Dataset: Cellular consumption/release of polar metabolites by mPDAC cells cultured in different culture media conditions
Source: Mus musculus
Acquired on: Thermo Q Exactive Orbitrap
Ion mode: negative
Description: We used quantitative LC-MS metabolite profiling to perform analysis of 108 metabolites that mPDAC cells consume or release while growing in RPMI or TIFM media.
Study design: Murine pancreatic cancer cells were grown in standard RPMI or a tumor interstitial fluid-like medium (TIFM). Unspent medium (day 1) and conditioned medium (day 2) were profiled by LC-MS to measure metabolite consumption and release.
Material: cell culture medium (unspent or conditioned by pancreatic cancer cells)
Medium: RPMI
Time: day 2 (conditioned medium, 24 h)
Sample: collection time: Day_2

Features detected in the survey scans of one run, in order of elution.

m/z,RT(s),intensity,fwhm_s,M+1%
159.560,542,7.9e4,12,-
285.048,542,4.5e4,10,-
138.876,542,4.4e4,10,-
167.002,542,3.9e4,10,-
271.360,542,3.8e4,5,-
390.877,542,2.7e4,7,-
336.901,544,2.4e5,12,26
96.979,544,2.2e5,10,-
159.501,544,1.2e5,7,-
234.923,544,1.1e5,6,-
208.847,544,7.7e4,20,-
266.806,544,7.6e4,16,-
865.158,544,6.8e4,8,-
523.369,544,6.7e4,16,-
208.967,544,4.7e4,12,-
76.960,544,4.6e4,18,-
208.909,544,4.1e4,10,-
389.892,544,3.7e4,11,-
87.592,544,3.3e4,12,-
98.958,545,2.2e5,6,-
150.888,545,1.9e5,17,-
270.800,545,1.1e5,16,-
96.945,545,1.0e5,14,-
208.906,545,8.2e4,8,-
335.905,545,7.3e4,12,-
316.083,545,7.2e4,5,-
212.841,545,7.1e4,16,-
301.905,545,5.7e4,30,-
155.912,545,5.6e4,10,-
160.567,545,5.5e4,8,-
154.870,545,5.3e4,10,-
219.047,545,5.1e4,11,-
237.871,545,5.0e4,26,-
98.801,545,4.7e4,14,-
89.206,545,4.3e4,27,-
107.594,545,3.9e4,12,-
133.955,545,3.7e4,7,-
85.164,545,3.6e4,12,-
442.870,545,3.5e4,20,-
72.690,545,3.4e4,11,-
73.602,545,3.2e4,10,-
75.477,545,2.9e4,10,-
96.964,546,2.3e5,14,-
258.923,546,2.2e5,12,-
390.889,546,1.6e5,13,29
98.959,546,1.4e5,14,-
159.505,546,1.4e5,21,-
423.994,546,1.3e5,7,-
434.896,546,1.1e5,8,-
197.960,546,9.5e4,11,-
234.933,546,9.5e4,12,-
251.947,546,8.9e4,11,-
131.891,546,8.6e4,7,-
159.564,546,8.0e4,21,-
335.011,546,8.0e4,8,-
334.915,546,7.7e4,10,-
257.926,546,7.4e4,12,-
250.850,546,6.4e4,33,-
206.195,546,5.7e4,23,-
463.832,546,5.6e4,13,-
85.187,546,5.4e4,21,-
440.875,546,5.4e4,12,-
176.458,546,5.3e4,24,-
197.527,546,5.2e4,24,-
458.886,546,5.1e4,11,-
166.995,546,5.0e4,13,-
74.204,546,5.0e4,16,-
138.003,546,4.4e4,13,-
85.212,546,4.0e4,12,-
276.934,547,2.2e5,11,-
117.020,547,2.0e5,14,-
119.987,547,1.9e5,13,-
152.885,547,1.7e5,18,-
268.803,547,1.5e5,13,-
74.941,547,1.3e5,8,-
246.059,547,1.3e5,16,-
162.840,547,1.3e5,13,-
74.962,547,1.0e5,19,-
121.034,547,9.6e4,7,-
865.189,547,9.2e4,11,-
154.882,547,8.6e4,14,-
88.005,547,8.0e4,23,-
121.984,547,7.5e4,12,-
145.052,547,7.3e4,12,-
523.383,547,6.9e4,37,-
137.893,547,6.9e4,21,-
232.614,547,5.5e4,27,-
188.443,547,5.5e4,7,-
174.966,547,5.4e4,7,-
184.705,547,5.1e4,7,-
115.004,547,4.9e4,36,-
411.499,547,4.8e4,14,-
86.021,547,4.3e4,30,-
70.947,548,2.0e5,8,-
254.940,548,1.8e5,8,-
132.887,548,1.5e5,11,-
160.843,548,1.3e5,10,-
136.864,548,1.1e5,10,-
118.953,548,9.4e4,18,-
464.100,548,7.1e4,11,-
221.007,548,5.6e4,24,-
423.931,548,5.5e4,8,-
149.317,548,5.3e4,23,-
119.947,548,4.8e4,26,-
97.521,548,4.8e4,23,-
121.884,548,4.1e4,32,-
78.766,548,3.2e4,18,-
98.961,550,1.1e5,14,-
638.026,550,1.1e5,18,-
294.401,550,7.5e4,24,-
98.954,550,5.7e4,18,-
216.295,550,5.6e4,29,-
586.761,550,5.6e4,29,-
92.470,550,5.5e4,26,-
94.774,550,5.3e4,24,-
85.177,550,4.6e4,8,-
205.875,550,4.3e4,27,-
85.174,550,4.3e4,8,-
74.183,550,3.2e4,25,-
134.866,551,2.0e5,24,-
96.959,551,1.8e5,13,-
168.752,551,6.0e4,19,-
463.790,551,5.9e4,8,-
464.086,551,5.8e4,10,-
74.200,551,5.5e4,12,-
85.182,551,5.4e4,19,-
541.274,551,5.4e4,20,-
340.994,551,4.9e4,18,-
115.949,551,4.7e4,26,-
360.120,551,4.7e4,15,-
155.717,551,4.6e4,18,-
130.846,551,4.3e4,20,-
97.990,551,4.1e4,19,-
201.636,551,4.1e4,24,-
123.869,551,3.8e4,20,-
90.031,551,3.7e4,25,-
81.197,551,3.0e4,31,-
135.896,552,1.5e5,22,-
210.844,552,1.3e5,17,-
334.989,552,1.0e5,7,-
423.938,552,8.3e4,18,-
469.736,552,6.9e4,31,-
188.418,552,6.6e4,18,-
152.873,552,6.4e4,17,-
159.447,552,6.3e4,18,-
95.033,552,6.2e4,14,-
256.743,552,5.6e4,24,-
188.432,552,5.5e4,8,-
162.539,552,5.4e4,26,-
99.419,552,5.3e4,23,-
173.091,552,5.2e4,13,-
85.251,552,5.0e4,23,-
784.747,552,4.9e4,6,-
168.752,552,4.8e4,40,-
74.843,552,4.6e4,21,-
123.990,552,4.6e4,11,-
74.196,552,4.5e4,10,-
125.902,552,4.4e4,31,-
79.106,552,4.2e4,25,-
81.553,552,4.2e4,19,-
71.795,552,4.0e4,12,-
74.222,552,3.9e4,25,-
74.215,552,3.8e4,18,-
90.447,552,3.7e4,21,-
84.871,552,3.7e4,11,-
72.391,552,3.6e4,18,-
77.757,552,3.5e4,16,-
135.069,553,2.3e5,15,-
423.968,553,1.4e5,6,-
159.507,553,1.2e5,11,-
220.015,553,9.3e4,15,-
215.056,553,8.9e4,26,-
662.400,553,8.8e4,12,-
865.163,553,8.5e4,17,-
269.129,553,7.2e4,7,-
241.031,553,6.7e4,7,-
74.207,553,6.4e4,11,-
82.636,553,6.2e4,18,-
165.602,553,6.2e4,14,-
104.413,553,6.2e4,12,-
903.487,553,6.1e4,8,-
287.174,553,6.1e4,21,-
211.733,553,6.1e4,25,-
158.589,553,6.1e4,18,-
384.524,553,5.9e4,20,-
138.011,553,5.9e4,18,-
152.888,553,5.6e4,13,-
192.244,553,5.6e4,26,-
85.189,553,5.0e4,13,-
119.313,553,4.5e4,26,-
113.226,553,4.4e4,12,-
74.227,553,4.1e4,13,-
74.192,553,3.0e4,21,-
169.835,554,1.5e5,7,-
282.036,554,1.4e5,41,-
167.838,554,1.4e5,11,-
396.987,554,1.2e5,11,-
252.102,554,1.1e5,6,-
753.655,554,7.3e4,19,-
325.029,554,6.6e4,9,-
667.467,554,5.9e4,11,-
184.704,554,5.9e4,20,-
264.922,554,5.5e4,12,-
245.159,554,5.3e4,25,-
136.086,554,5.1e4,36,-
289.052,554,4.8e4,8,-
166.991,554,4.7e4,12,-
137.953,554,3.7e4,11,-
397.096,555,1.1e5,17,-
166.027,555,9.9e4,20,-
171.833,555,9.4e4,8,-
172.832,555,8.6e4,9,-
201.804,555,8.4e4,25,-
159.566,555,7.0e4,13,-
128.692,555,5.7e4,24,-
85.184,555,5.1e4,18,-
133.802,555,3.4e4,17,-
73.602,555,3.0e4,29,-
260.982,557,1.8e5,15,-
170.835,557,1.4e5,12,-
258.984,557,1.2e5,27,-
168.838,557,1.2e5,15,-
85.013,557,8.7e4,7,-
668.047,557,4.8e4,7,-
215.048,558,1.8e5,31,-
295.009,558,1.4e5,30,-
284.064,558,1.0e5,35,-
403.085,558,7.9e4,26,-
222.048,558,7.6e4,21,-
823.960,558,5.4e4,8,-
280.052,558,4.6e4,9,-
74.219,558,3.7e4,7,-
257.821,559,1.5e5,7,-
116.973,559,7.4e4,13,-
425.067,559,3.3e4,13,-
259.818,560,7.4e4,9,-
114.057,560,5.7e4,17,-
176.995,560,5.4e4,9,-
128.973,560,4.0e4,12,-
215.017,561,1.2e5,20,-
212.023,561,7.6e4,11,-
159.449,561,5.0e4,14,-
214.952,561,3.4e4,13,-
123.990,561,3.4e4,14,-
80.966,561,3.2e4,22,-
215.117,561,3.0e4,11,-
541.278,561,3.0e4,11,-
75.796,561,2.9e4,9,-
85.190,561,2.7e4,8,-
166.960,561,2.6e4,9,-
117.435,561,2.4e4,14,-
255.824,563,1.1e5,11,-
182.086,563,1.1e5,17,-
74.025,563,9.3e4,6,-
118.970,563,2.9e4,17,-
335.013,564,6.3e4,9,-
218.042,564,5.6e4,20,-
214.077,564,5.3e4,15,-
190.040,564,5.2e4,11,-
753.671,564,4.6e4,9,-
113.000,564,3.0e4,98,-
85.158,564,2.7e4,15,-
179.924,564,2.5e4,7,-
97.989,564,2.4e4,25,-
125.903,564,2.3e4,14,-
215.062,565,6.2e4,20,-
159.080,565,3.3e4,18,-
328.030,565,2.8e4,5,-
124.002,565,2.6e4,13,-
94.978,566,1.2e5,24,-
155.060,566,4.4e4,13,-
137.996,566,2.3e4,19,-
176.046,567,7.2e4,11,-
215.078,567,3.9e4,8,-
302.130,567,3.8e4,11,-
133.056,567,3.0e4,11,-
340.149,568,1.6e5,14,-
115.004,568,4.6e4,5,-
182.066,568,3.9e4,9,-
215.067,570,1.5e5,14,-
94.990,570,7.0e4,5,-
214.989,570,4.9e4,22,-
199.002,570,4.2e4,21,-
753.658,570,3.9e4,18,-
94.971,570,3.8e4,24,-
135.046,570,3.3e4,35,-
98.799,570,2.9e4,25,-
506.357,570,2.7e4,17,-
105.986,570,2.4e4,9,-
129.020,571,1.5e5,20,-
217.021,571,1.0e5,15,-
134.037,571,6.1e4,14,-
188.434,571,3.8e4,6,-
423.941,571,3.5e4,7,-
667.461,571,3.1e4,15,-
174.018,571,3.0e4,13,-
463.236,571,2.9e4,15,-
211.075,571,2.6e4,12,-
121.235,571,2.3e4,20,-
176.058,571,2.3e4,6,-
90.446,571,2.0e4,11,-
141.992,572,8.7e4,18,-
326.125,572,7.8e4,12,-
205.037,572,5.9e4,29,-
111.021,572,3.0e4,25,-
405.082,572,3.0e4,15,-
586.757,572,3.0e4,9,-
224.253,572,2.9e4,5,-
82.274,572,2.4e4,13,-
85.005,572,2.2e4,32,-
268.097,573,1.2e5,12,-
311.120,573,1.1e5,12,-
195.052,573,8.9e4,12,-
215.003,573,7.5e4,18,-
125.002,573,7.4e4,11,-
225.063,573,7.1e4,22,-
464.099,573,5.4e4,22,-
218.042,573,3.4e4,15,-
417.081,573,3.0e4,17,-
74.219,573,2.9e4,13,-
271.321,573,2.6e4,33,-
162.540,573,2.6e4,44,-
97.521,573,2.4e4,28,-
232.926,574,5.1e4,12,-
215.081,574,4.8e4,11,-
332.099,574,4.7e4,8,-
334.996,574,3.9e4,6,-
104.004,574,3.1e4,11,-
166.933,574,2.7e4,9,-
205.874,574,2.6e4,18,-
277.035,576,4.6e4,21,-
137.988,576,4.0e4,17,-
157.052,576,3.2e4,21,-
263.040,576,3.0e4,18,-
156.983,576,2.4e4,15,-
227.528,576,2.3e4,14,-
276.104,577,8.3e4,14,-
115.041,577,7.7e4,43,-
212.056,577,5.6e4,14,-
195.081,577,4.4e4,8,-
438.988,577,3.5e4,15,-
74.202,577,3.1e4,26,-
260.974,577,3.1e4,17,-
85.182,577,3.0e4,14,-
340.545,577,3.0e4,12,-
463.810,577,2.8e4,7,-
74.204,577,2.4e4,13,-
237.871,577,2.3e4,19,-
86.034,577,1.9e4,12,-
170.059,578,2.1e5,12,-
316.137,578,7.1e4,6,-
179.049,578,7.0e4,19,-
245.030,578,5.9e4,19,-
541.074,578,4.8e4,20,-
275.120,578,3.9e4,12,-
382.108,578,3.0e4,12,-
121.040,578,2.8e4,14,-
179.924,578,2.2e4,14,-
98.766,578,2.2e4,13,-
463.097,579,2.3e5,18,-
201.040,579,1.6e5,24,-
153.018,579,9.6e4,24,-
83.014,579,8.0e4,14,-
96.974,579,7.4e4,18,-
132.924,579,7.1e4,26,-
165.042,579,6.2e4,14,-
243.057,579,5.7e4,29,-
278.984,579,5.4e4,31,-
423.933,579,4.2e4,45,-
261.061,579,4.1e4,12,-
215.072,579,4.0e4,21,-
115.029,579,3.1e4,15,-
124.041,579,2.6e4,6,-
74.210,579,2.6e4,40,-
194.047,580,1.3e5,12,-
136.053,580,7.9e4,25,-
215.064,580,6.4e4,13,-
215.010,580,6.4e4,22,-
142.997,580,6.2e4,21,-
215.057,580,5.1e4,8,-
73.030,580,5.0e4,21,-
118.981,580,3.8e4,21,-
206.185,580,3.2e4,15,-
469.116,580,3.1e4,17,-
260.736,580,3.0e4,13,-
224.264,580,2.5e4,9,-
103.004,580,2.3e4,8,-
166.871,580,2.2e4,8,-
85.162,580,2.2e4,8,-
201.115,580,2.2e4,11,-
109.239,580,1.9e4,13,-
381.105,581,1.7e5,13,-
299.100,581,5.0e4,18,-
463.778,581,4.2e4,19,-
184.075,581,4.1e4,31,-
250.851,581,3.5e4,29,-
387.125,581,2.5e4,12,-
105.039,583,2.1e5,26,-
204.058,583,1.4e5,29,-
282.068,583,9.3e4,17,-
